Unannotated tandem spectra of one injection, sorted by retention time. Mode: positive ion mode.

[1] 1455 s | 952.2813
164.078|552
221.083|773
261.229|465
263.282|460
281.052|818
282.215|447
305.152|451
332.725|550
341.022|999
547.427|602
614.637|471

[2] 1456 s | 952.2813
281.030|692
341.189|388
355.091|387
415.171|488
429.182|999
489.244|667
503.209|555
864.080|558
866.849|725
867.905|335
892.684|566
913.050|284
934.780|392
935.897|612

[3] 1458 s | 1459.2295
685.107|148
865.909|182
1073.109|158
1161.117|269
1235.086|316
1249.263|655
1263.294|273
1323.114|678
1336.266|219
1337.164|524
1410.859|908
1425.235|390
1426.949|999
1443.328|126

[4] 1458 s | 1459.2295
1158.976|66
1160.044|136
1234.115|201
1247.109|98
1248.160|369
1262.250|70
1321.204|76
1322.151|497
1335.375|321
1336.165|999
1352.125|236
1410.037|413
1424.050|129
1426.121|113

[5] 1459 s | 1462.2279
863.750|295
866.428|168
871.586|194
1163.058|400
1237.185|427
1251.243|215
1325.232|999
1338.046|279
1339.242|460
1412.630|370
1413.403|622
1428.876|201
1429.984|226
1445.324|168

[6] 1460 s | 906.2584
149.045|493
221.085|700
225.043|383
239.095|301
267.000|98
281.051|449
285.010|308
299.062|427
341.018|737
355.071|999
359.029|745
400.985|195
415.037|200
429.089|309

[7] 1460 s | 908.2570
149.045|692
221.085|999
225.043|600
239.095|374
281.051|555
285.010|363
299.062|459
341.018|717
343.016|351
355.071|907
356.071|423
357.068|557
359.029|613
361.027|386

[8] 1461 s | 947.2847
661.819|533
662.627|323
708.439|414
777.526|358
797.519|316
814.482|377
838.931|334
844.185|327
864.965|403
887.898|496
911.623|999
918.760|291
920.849|477
925.311|298

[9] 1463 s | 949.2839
579.173|247
597.340|186
657.025|458
806.544|209
837.848|698
863.781|999
864.837|317
874.775|178
905.102|231
920.913|253
927.698|174
930.917|706
931.807|180
934.980|372

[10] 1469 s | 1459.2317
985.189|126
1027.058|132
1073.151|101
1175.087|122
1235.200|644
1249.067|989
1249.699|106
1322.142|160
1323.346|725
1337.211|999
1411.155|651
1425.312|929
1427.129|351
1442.200|152

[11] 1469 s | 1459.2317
1160.105|135
1233.211|90
1234.053|192
1247.251|143
1248.211|431
1321.059|91
1322.177|449
1334.932|132
1336.054|999
1351.531|109
1352.266|153
1410.123|298
1424.017|341
1426.186|109

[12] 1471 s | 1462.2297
843.483|279
871.556|360
1147.124|287
1207.023|428
1207.996|463
1237.215|999
1251.319|580
1324.690|575
1325.420|764
1339.295|988
1413.112|550
1426.704|667
1427.380|631
1429.193|455

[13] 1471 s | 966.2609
149.045|939
221.085|884
225.043|691
281.052|995
282.052|347
285.010|412
299.062|999
341.018|878
342.018|346
355.070|826
356.071|377
359.029|892
360.029|377
415.037|458

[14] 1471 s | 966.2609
149.045|766
221.085|852
225.043|584
239.095|339
281.051|999
285.010|365
299.062|864
341.018|959
344.977|205
355.071|952
359.029|893
400.985|187
415.037|494
429.089|264

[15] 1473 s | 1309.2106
1027.142|33
1100.276|41
1101.116|115
1115.140|70
1188.342|71
1189.176|371
1277.079|999
1292.465|25
1293.247|106

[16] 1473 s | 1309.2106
1026.237|45
1099.323|38
1100.298|140
1113.361|30
1114.295|84
1187.334|96
1188.241|461
1274.688|33
1275.702|258
1276.339|999
1292.114|146

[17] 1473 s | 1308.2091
1025.117|48
1099.125|158
1113.179|97
1187.187|439
1275.155|999
1290.591|27
1291.296|95

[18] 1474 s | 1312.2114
1029.191|40
1101.316|37
1102.198|37
1103.268|90
1115.400|21
1116.278|25
1117.353|67
1189.380|55
1190.413|86
1191.268|358
1278.135|98
1279.232|999
1294.589|27
1295.232|120

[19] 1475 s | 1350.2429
651.349|155
837.706|380
852.773|196
864.544|140
865.741|271
1007.186|392
1167.970|170
1174.150|373
1188.371|345
1227.321|250
1262.215|999
1284.930|153
1290.415|246
1310.740|595

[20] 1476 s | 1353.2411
355.051|451
474.911|336
503.067|462
984.639|381
1017.775|590
1037.119|551
1103.276|378
1191.252|991
1208.195|638
1263.270|397
1265.101|999
1267.792|343
1336.125|545
1337.178|380

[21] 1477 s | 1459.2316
841.669|158
867.600|999
869.678|657
913.638|238
1072.947|196
1179.826|271
1205.854|299
1248.352|240
1249.188|311
1323.070|248
1337.292|214
1400.911|155
1411.424|208
1424.163|209

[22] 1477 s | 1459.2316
1160.228|95
1234.250|105
1247.164|129
1248.209|434
1321.457|91
1322.240|221
1335.401|205
1336.292|999
1351.326|61
1352.321|200
1409.422|84
1410.319|246
1423.726|90
1424.391|221

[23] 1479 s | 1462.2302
868.545|443
869.534|590
870.458|551
896.739|392
1149.275|396
1179.840|398
1207.129|851
1237.233|993
1250.251|637
1251.263|659
1324.531|578
1325.251|703
1339.434|660
1427.358|999

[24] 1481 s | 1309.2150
878.822|27
1013.237|26
1027.277|67
1100.281|62
1101.208|186
1115.312|121
1187.073|39
1188.555|190
1189.357|664
1203.385|90
1276.111|66
1277.257|999
1291.913|30
1293.322|475

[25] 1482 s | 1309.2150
1012.102|72
1025.455|33
1026.281|66
1099.356|109
1100.200|352
1114.043|183
1187.422|224
1188.329|940
1202.103|112
1275.405|251
1276.312|999
1277.049|57
1291.486|166
1292.436|416

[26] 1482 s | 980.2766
149.045|826
221.085|999
225.043|642
239.095|363
281.051|942
285.010|356
299.062|841
341.018|785
344.977|248
355.070|847
359.029|859
400.984|172
415.037|508
429.089|224

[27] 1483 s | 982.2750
149.045|959
221.084|999
225.043|648
239.095|384
281.051|864
282.051|336
285.010|347
299.062|793
341.018|659
342.018|345
343.016|347
355.070|736
359.029|767
361.025|339

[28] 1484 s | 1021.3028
443.502|506
591.454|549
605.574|669
652.705|763
664.751|465
719.921|760
785.377|539
814.362|392
899.925|536
935.791|740
959.865|331
962.219|999
981.947|615
1002.967|743

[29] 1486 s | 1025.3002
615.412|551
700.820|383
728.263|300
777.527|681
852.802|951
879.507|464
924.974|850
937.017|305
987.768|542
989.829|718
997.327|312
1000.609|563
1007.578|809
1008.616|999

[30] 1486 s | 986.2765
281.072|446
282.069|423
283.077|785
284.145|341
357.156|480
358.105|336
430.137|460
431.125|999
432.135|644
433.135|772
505.224|627
506.178|661
507.195|873
508.161|369

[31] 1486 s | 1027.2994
149.046|822
209.979|345
225.042|523
281.051|999
282.050|359
299.059|905
335.205|325
341.020|583
355.070|658
400.980|429
693.905|374
701.647|355
730.217|343
1007.637|362

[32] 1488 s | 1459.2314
597.289|218
869.604|389
871.702|248
884.575|232
886.025|385
887.578|383
895.666|262
1161.262|269
1179.845|304
1205.890|376
1322.848|701
1337.294|999
1411.367|334
1425.229|740

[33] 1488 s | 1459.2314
883.692|52
1160.096|84
1234.089|114
1247.993|454
1262.177|163
1322.188|159
1335.113|175
1336.107|999
1351.258|59
1352.143|162
1410.240|132
1423.460|133
1424.293|423
1426.036|42

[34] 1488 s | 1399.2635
1027.150|57
1101.245|128
1115.259|57
1175.149|111
1188.332|81
1189.217|226
1262.531|47
1263.254|136
1277.069|999
1292.135|58
1293.201|184
1351.206|194
1365.242|127
1367.209|47

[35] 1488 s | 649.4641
147.117|45
189.164|28
291.115|30
347.178|130
348.181|128
385.230|30
386.233|46
404.244|32
441.293|163
442.295|370
443.299|72
592.400|118
593.404|37
649.467|999

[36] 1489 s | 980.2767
149.045|865
221.085|892
225.043|657
239.095|377
281.051|999
285.010|384
299.062|879
341.018|852
344.977|187
355.071|953
359.029|838
400.985|178
415.037|463
429.089|274

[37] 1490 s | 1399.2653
849.543|56
850.496|85
1099.230|54
1100.084|91
1114.272|87
1174.076|92
1187.094|102
1188.230|296
1262.242|160
1275.521|473
1276.251|999
1292.139|272
1350.287|125
1364.384|137

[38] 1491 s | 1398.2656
549.647|71
575.664|131
823.490|322
849.604|268
851.694|68
877.404|67
1099.175|122
1113.227|110
1173.278|91
1187.118|376
1261.186|84
1275.264|999
1291.269|211
1349.183|92

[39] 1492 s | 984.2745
281.033|702
282.070|474
283.051|542
355.083|498
356.091|322
357.088|597
429.138|636
430.098|431
431.086|999
432.137|540
433.184|392
505.148|875
506.159|519
507.161|422

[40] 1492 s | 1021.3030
558.996|401
570.705|462
617.557|398
627.724|373
663.744|999
719.849|572
730.504|396
806.737|369
827.634|360
845.029|395
979.023|376
986.846|443
991.916|353
1004.048|398

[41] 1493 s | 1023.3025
367.275|274
679.465|298
767.039|325
785.777|306
851.913|383
965.327|607
966.088|243
977.251|258
980.773|999
981.780|399
987.993|665
997.668|271
1004.889|366
1005.999|677

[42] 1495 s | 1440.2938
565.260|390
566.312|138
593.260|214
594.339|139
819.627|66
847.510|849
848.573|999
849.542|62
865.709|231
866.674|352
875.647|173
876.641|59
1158.946|99
1186.939|64

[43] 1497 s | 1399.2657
824.635|115
851.470|196
1102.097|123
1115.948|206
1189.577|306
1190.401|559
1204.299|129
1264.460|236
1276.153|126
1277.530|737
1278.399|999
1294.106|582
1352.325|293
1366.181|265

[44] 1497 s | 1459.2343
583.231|182
865.622|182
866.480|101
1160.045|98
1248.047|552
1262.231|112
1334.747|93
1335.528|154
1336.216|999
1351.232|128
1352.177|445
1410.257|171
1423.505|89
1424.273|225

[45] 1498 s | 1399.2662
822.482|147
823.593|270
824.580|195
850.599|196
851.547|225
1101.111|159
1115.116|153
1189.174|446
1263.308|159
1276.329|256
1277.148|999
1292.795|217
1351.183|159
1365.185|172

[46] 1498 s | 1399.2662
100.074|52
239.844|61
244.186|47
256.959|146
274.969|999
547.471|91
548.477|93
549.490|124
550.494|139
564.686|52
575.499|84
576.513|122
577.520|67
578.517|70

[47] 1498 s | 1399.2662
821.500|351
822.579|381
823.641|467
824.608|353
849.631|372
850.680|505
851.626|223
852.618|338
1100.205|195
1188.251|369
1262.222|180
1275.593|493
1276.291|999
1292.241|314

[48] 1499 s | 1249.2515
967.144|65
1040.408|55
1041.261|117
1054.266|27
1055.161|105
1128.415|112
1129.226|359
1143.135|118
1162.151|28
1201.469|71
1215.963|83
1217.181|999
1232.537|51
1233.312|181

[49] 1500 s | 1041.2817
149.045|909
221.085|998
225.043|617
239.095|345
266.999|251
281.052|759
285.010|428
299.063|819
341.017|539
355.070|999
356.071|500
357.069|378
359.028|539
415.036|317

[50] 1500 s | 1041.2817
149.045|903
221.085|809
225.044|599
239.095|370
281.052|797
282.052|289
285.010|501
299.062|630
341.019|555
355.071|999
356.071|470
359.029|559
360.030|296
415.038|297

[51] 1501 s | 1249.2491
966.203|62
1039.098|52
1040.127|135
1054.256|137
1127.330|100
1128.250|426
1141.306|49
1142.308|101
1161.144|74
1199.494|44
1214.714|48
1215.637|210
1216.257|999
1232.151|288

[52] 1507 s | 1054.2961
149.045|773
221.085|961
225.043|593
239.095|333
281.051|811
282.052|262
285.010|412
299.062|763
341.018|560
355.071|999
356.071|503
359.029|547
360.029|263
415.037|329

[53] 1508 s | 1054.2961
149.045|661
221.085|826
225.043|490
239.095|312
266.999|150
281.051|788
285.010|416
299.062|682
341.018|567
344.978|132
355.071|999
359.029|503
400.985|178
415.037|307

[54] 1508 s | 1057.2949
149.045|999
221.085|990
225.043|636
239.095|370
281.051|797
282.052|402
285.010|449
299.062|703
300.062|376
341.018|455
355.070|794
356.071|649
357.068|460
359.029|439

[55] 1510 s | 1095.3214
311.271|420
703.408|457
809.614|397
880.971|512
965.804|468
1007.712|516
1012.805|387
1050.737|386
1052.730|445
1063.819|802
1076.125|999
1077.123|400
1078.298|869
1084.697|658

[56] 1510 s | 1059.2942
149.045|999
221.084|825
223.081|443
225.043|590
281.051|639
282.051|415
283.049|481
299.062|502
300.062|398
301.059|445
355.071|507
356.071|544
357.068|748
358.068|433

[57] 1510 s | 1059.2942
281.097|361
282.052|257
283.054|394
355.100|754
356.082|732
357.091|999
358.050|568
359.029|281
430.100|338
431.073|426
432.079|380
504.150|214
505.138|400
506.108|376

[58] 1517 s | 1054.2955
149.045|599
221.084|835
225.043|555
239.095|292
266.999|155
281.051|781
285.010|395
299.062|681
341.018|542
344.977|172
355.070|999
359.029|507
400.984|160
415.037|358

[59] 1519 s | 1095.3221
899.872|414
923.167|357
965.664|957
1003.974|273
1009.033|303
1036.257|789
1052.870|382
1065.560|300
1070.530|414
1076.130|436
1077.145|550
1078.045|365
1079.067|999
1088.647|511

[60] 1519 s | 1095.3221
565.613|226
839.974|516
903.406|198
965.701|268
1006.843|305
1033.885|259
1035.731|285
1043.690|218
1051.721|251
1053.566|304
1057.598|344
1076.093|264
1077.248|999
1078.207|537

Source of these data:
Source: Homo sapiens
Acquired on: LTQ Orbitrap Velos
Study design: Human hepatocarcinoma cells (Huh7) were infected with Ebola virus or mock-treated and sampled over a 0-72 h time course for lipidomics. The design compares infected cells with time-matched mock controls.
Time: 8 h
Treatment: Ebola virus infection
Extract: chloroform/methanol lipid phase (MPLEx)
Material: hepatocarcinoma cell line cells
Method: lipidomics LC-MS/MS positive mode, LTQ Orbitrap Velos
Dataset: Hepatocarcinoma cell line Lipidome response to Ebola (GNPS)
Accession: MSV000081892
